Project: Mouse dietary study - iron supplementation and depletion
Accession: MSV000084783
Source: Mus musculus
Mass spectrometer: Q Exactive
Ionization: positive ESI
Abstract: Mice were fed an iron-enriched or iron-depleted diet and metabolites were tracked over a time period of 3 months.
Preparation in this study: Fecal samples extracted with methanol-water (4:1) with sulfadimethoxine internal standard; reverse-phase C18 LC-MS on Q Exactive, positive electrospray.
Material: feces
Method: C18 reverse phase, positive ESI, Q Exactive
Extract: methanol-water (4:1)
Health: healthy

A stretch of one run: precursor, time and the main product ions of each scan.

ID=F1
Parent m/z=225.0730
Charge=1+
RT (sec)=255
mass  Relative
88.115  2
115.104  3
125.927  3
135.095  2
161.030  3
201.771  3
207.150  12
217.898  3
225.074  100
